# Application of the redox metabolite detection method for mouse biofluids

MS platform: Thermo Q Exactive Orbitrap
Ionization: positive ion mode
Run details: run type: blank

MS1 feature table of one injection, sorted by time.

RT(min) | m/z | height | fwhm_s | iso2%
9.02 | 144.175 | 4.5e4 | 106 | -
9.02 | 400.887 | 4.0e4 | 50 | -
9.02 | 226.936 | 2.9e4 | 8 | -
9.05 | 294.118 | 5.4e4 | 107 | -
9.05 | 322.258 | 4.1e4 | 75 | -
9.05 | 549.413 | 3.4e4 | 26 | -
9.07 | 251.046 | 3.2e4 | 14 | -
9.10 | 239.128 | 4.7e4 | 132 | -
9.10 | 354.124 | 3.9e4 | 23 | -
9.10 | 125.096 | 3.0e4 | 32 | -
9.12 | 413.266 | 3.8e4 | 45 | -
9.12 | 136.112 | 3.8e4 | 15 | -
9.12 | 207.124 | 3.7e4 | 17 | -
9.12 | 214.984 | 3.6e4 | 99 | -
9.12 | 137.984 | 3.1e4 | 24 | -
9.12 | 557.450 | 3.0e4 | 17 | -
9.17 | 405.300 | 4.2e4 | 97 | -
9.20 | 190.050 | 5.9e4 | 142 | -
9.20 | 384.253 | 4.0e4 | 80 | -
9.20 | 312.362 | 3.7e4 | 78 | -
9.20 | 198.112 | 2.5e4 | 12 | -
9.23 | 237.225 | 4.4e4 | 66 | -
9.23 | 306.300 | 4.3e4 | 106 | -
9.23 | 305.303 | 4.1e4 | 83 | -
9.23 | 124.076 | 3.4e4 | 26 | -
9.23 | 211.180 | 3.3e4 | 14 | -
9.23 | 273.253 | 3.2e4 | 20 | -
9.23 | 185.154 | 3.0e4 | 14 | -
9.25 | 209.139 | 7.1e4 | 12 | -
9.25 | 182.129 | 6.8e4 | 23 | -
9.25 | 129.139 | 6.4e4 | 54 | -
9.25 | 137.107 | 6.4e4 | 21 | -
9.25 | 180.149 | 6.2e4 | 14 | -
9.25 | 165.139 | 6.1e4 | 134 | -
9.25 | 122.071 | 6.1e4 | 151 | -
9.25 | 221.139 | 5.8e4 | 220 | -
9.25 | 181.145 | 5.6e4 | 32 | -
9.25 | 98.071 | 5.4e4 | 59 | -
9.25 | 148.087 | 5.4e4 | 53 | -
9.25 | 180.113 | 5.3e4 | 38 | -
